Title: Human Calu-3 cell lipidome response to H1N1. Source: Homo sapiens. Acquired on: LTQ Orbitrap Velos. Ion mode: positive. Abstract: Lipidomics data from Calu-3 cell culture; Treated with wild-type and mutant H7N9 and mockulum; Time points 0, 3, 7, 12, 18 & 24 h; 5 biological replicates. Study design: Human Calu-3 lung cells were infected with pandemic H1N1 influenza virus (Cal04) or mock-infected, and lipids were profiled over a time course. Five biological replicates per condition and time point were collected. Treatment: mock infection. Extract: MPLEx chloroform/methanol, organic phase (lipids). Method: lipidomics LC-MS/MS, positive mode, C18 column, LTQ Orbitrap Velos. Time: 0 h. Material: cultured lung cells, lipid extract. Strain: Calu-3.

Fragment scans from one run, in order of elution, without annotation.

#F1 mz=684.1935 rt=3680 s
{"msms": [[147.0637, 3], [149.0429, 35], [167.0532, 7], [207.0293, 4], [221.0814, 42], [223.0606, 7], [225.0397, 33], [239.0917, 19], [266.9956, 4], [281.0475, 15], [285.0060, 26], [295.0994, 3], [299.0578, 18], [324.9824, 3], [341.0136, 69], [342.9928, 2], [355.0655, 59], [359.0236, 100], [400.9792, 13], [415.0314, 3], [418.9896, 7], [429.0828, 32], [474.9968, 7]]}

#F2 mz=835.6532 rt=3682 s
{"msms": [[146.9797, 12], [612.5984, 3], [652.5912, 100], [776.5817, 31], [835.6573, 4]]}

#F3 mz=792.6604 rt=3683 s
{"msms": [[184.0704, 4], [252.2649, 13], [253.2682, 8], [264.2646, 100], [265.2680, 58], [282.2748, 12], [283.2783, 7], [615.6174, 3]]}

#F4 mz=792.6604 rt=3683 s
{"msms": [[264.2251, 29], [265.2277, 19], [601.6398, 4], [612.6686, 18], [613.6348, 100], [614.6267, 3], [615.6728, 13], [630.7145, 5], [631.6624, 31]]}

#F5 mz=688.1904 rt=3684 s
{"msms": [[149.0427, 46], [150.0417, 11], [151.0395, 19], [167.0529, 10], [221.0810, 41], [222.0817, 15], [223.0770, 34], [225.0397, 36], [226.0391, 15], [227.0360, 23], [239.0914, 15], [241.0880, 17], [283.0447, 11], [285.0062, 14], [286.0060, 10], [287.0031, 20], [299.0569, 11], [301.0551, 16], [341.0124, 20], [342.0129, 28], [343.0107, 67], [344.0103, 25], [345.0086, 26], [355.0646, 22], [356.0659, 24], [357.0627, 72], [358.0631, 27], [359.0262, 38], [360.0226, 34], [361.0211, 100], [362.0211, 48], [363.0187, 41], [402.9769, 14], [431.0806, 34], [432.0805, 23], [433.0781, 28]]}

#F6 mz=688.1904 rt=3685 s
{"msms": [[161.0423, 21], [283.2552, 17], [328.9053, 19], [343.2624, 28], [347.3839, 31], [355.9203, 34], [357.1405, 38], [359.1263, 16], [360.3277, 22], [381.4558, 7], [405.4447, 72], [429.1555, 52], [430.2754, 14], [432.1663, 69], [433.1676, 100], [434.0604, 66], [545.4689, 7], [594.6107, 5], [614.6758, 18], [631.9334, 16], [633.7910, 32], [642.4576, 17], [650.7001, 14]]}

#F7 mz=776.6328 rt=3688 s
{"msms": [[184.0345, 100], [185.0346, 30], [186.0253, 13], [652.7490, 3]]}

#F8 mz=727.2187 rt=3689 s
{"msms": [[164.0517, 6], [277.1653, 2], [335.2406, 3], [338.2864, 4], [346.3374, 5], [359.1401, 3], [362.4101, 5], [364.3397, 66], [365.3506, 12], [390.3691, 13], [391.3945, 11], [392.3178, 3], [414.3264, 6], [439.4201, 6], [445.2732, 4], [453.4764, 14], [454.4855, 3], [467.5307, 10], [468.6967, 3], [481.4836, 6], [537.4667, 6], [563.6086, 4], [585.5376, 9], [603.6937, 3], [627.7540, 3], [628.8748, 6], [641.4045, 3], [666.6414, 11], [667.6248, 22], [668.6013, 9], [670.1002, 9], [683.6079, 100], [684.6608, 25], [708.7853, 19], [709.5947, 29], [710.5212, 4]]}

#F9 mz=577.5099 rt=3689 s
{"msms": [[93.0687, 10], [95.0844, 100], [97.0636, 3], [97.1000, 40], [99.0793, 4], [107.0842, 11], [109.0998, 65], [111.0789, 3], [111.1155, 16], [113.0947, 3], [121.0996, 30], [123.1153, 30], [125.0943, 2], [125.1307, 4], [135.1150, 29], [137.1306, 11], [139.1100, 3], [149.1304, 16], [151.1460, 7], [163.1460, 6], [165.1616, 6], [177.1612, 3], [221.2237, 4], [239.2336, 12], [247.2386, 10], [265.2490, 18], [577.5106, 64]]}

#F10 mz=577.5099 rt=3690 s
{"msms": [[139.1642, 8], [149.1273, 12], [166.1930, 7], [233.2783, 20], [237.2286, 10], [239.2385, 62], [247.2258, 21], [265.2841, 100], [297.2782, 11], [321.2827, 14], [322.3569, 20], [324.1321, 3], [451.3671, 34], [504.7530, 32], [521.5498, 3], [535.1146, 15]]}

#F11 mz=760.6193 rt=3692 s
{"msms": [[183.9967, 100], [294.2625, 3], [463.5265, 2], [471.4729, 3], [497.5744, 3], [524.5615, 4], [555.3032, 2], [565.3523, 21], [621.7186, 2], [742.8440, 9]]}

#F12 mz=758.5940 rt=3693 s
{"msms": [[183.9735, 100], [242.1147, 2], [294.1896, 7], [634.7679, 11], [635.7253, 19], [733.2601, 3], [745.8932, 8]]}
